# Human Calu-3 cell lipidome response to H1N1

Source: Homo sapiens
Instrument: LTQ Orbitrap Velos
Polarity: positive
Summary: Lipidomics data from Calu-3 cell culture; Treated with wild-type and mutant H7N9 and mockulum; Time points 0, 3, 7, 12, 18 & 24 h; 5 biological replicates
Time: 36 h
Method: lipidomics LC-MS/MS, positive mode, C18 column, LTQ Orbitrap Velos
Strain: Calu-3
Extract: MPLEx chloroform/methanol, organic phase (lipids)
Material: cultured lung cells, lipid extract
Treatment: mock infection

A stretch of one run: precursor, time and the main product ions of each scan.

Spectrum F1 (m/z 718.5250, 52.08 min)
377.263 [100]
577.690 [59]
378.221 [52]
674.585 [49]
713.379 [30]
576.420 [23]
673.451 [19]
535.719 [19]
527.427 [17]
184.054 [14]
379.228 [14]
184.982 [12]
397.299 [12]
619.864 [10]
395.258 [9]
696.842 [9]
579.092 [8]
221.121 [8]
399.332 [7]
295.345 [6]
168.010 [5]

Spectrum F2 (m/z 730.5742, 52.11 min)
184.079 [100]
730.580 [84]
606.606 [30]
292.261 [28]
671.497 [14]
577.558 [12]
672.206 [12]
604.833 [6]
492.047 [6]
576.799 [4]
578.542 [3]
721.242 [2]

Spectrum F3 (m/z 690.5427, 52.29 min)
184.155 [100]
480.725 [24]
549.540 [23]
446.911 [10]
279.168 [5]

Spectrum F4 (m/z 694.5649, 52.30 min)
184.073 [100]
185.077 [27]
186.077 [12]

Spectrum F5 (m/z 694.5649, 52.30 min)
183.981 [100]
185.001 [36]
186.116 [14]
651.431 [6]
650.514 [5]
632.662 [3]
676.400 [3]
301.248 [2]
455.378 [2]
589.318 [2]
375.257 [2]

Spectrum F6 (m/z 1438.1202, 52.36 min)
692.627 [100]
746.595 [90]
747.628 [24]
691.652 [18]
760.642 [17]
690.628 [16]
706.635 [13]
929.661 [12]
1379.165 [5]
761.628 [4]
748.664 [3]
705.756 [3]
875.625 [3]
930.739 [3]
1378.110 [2]
693.617 [2]
704.674 [2]

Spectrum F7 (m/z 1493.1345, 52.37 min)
746.634 [100]
747.625 [33]
760.635 [18]
929.737 [6]
761.633 [6]
733.643 [4]
759.659 [4]
1433.199 [3]
930.750 [3]
734.659 [3]
732.604 [3]
758.660 [2]
1434.172 [2]

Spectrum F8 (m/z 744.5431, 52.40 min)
603.567 [100]
184.014 [23]
602.572 [21]
601.645 [8]
185.073 [3]

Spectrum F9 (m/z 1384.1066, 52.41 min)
692.612 [100]
706.609 [15]
693.578 [11]
875.765 [10]
691.626 [6]
690.604 [5]
694.643 [3]
1325.104 [2]

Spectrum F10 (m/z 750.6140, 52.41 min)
184.073 [100]
186.077 [34]
185.077 [33]
187.081 [7]
125.000 [6]
495.291 [5]
497.308 [3]
97.101 [3]
93.070 [3]
105.070 [2]
95.085 [2]

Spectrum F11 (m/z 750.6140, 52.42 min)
184.098 [100]
652.413 [27]
495.304 [25]
627.852 [19]
625.931 [18]
185.151 [14]
499.164 [13]
313.087 [11]
732.877 [11]
493.131 [10]
491.067 [8]
503.207 [8]
187.110 [7]
302.957 [7]
457.745 [7]
605.540 [6]
653.794 [6]
512.442 [6]
634.502 [6]
496.453 [3]

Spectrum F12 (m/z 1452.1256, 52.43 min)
693.618 [100]
692.648 [98]
759.635 [76]
758.636 [65]
760.612 [22]
694.697 [18]
773.614 [16]
772.608 [14]
706.694 [14]
942.698 [13]
707.611 [12]
1392.194 [10]
941.660 [8]
746.685 [5]
1393.194 [4]
774.723 [4]
876.751 [4]
943.695 [3]
875.747 [3]
708.608 [2]
761.749 [2]
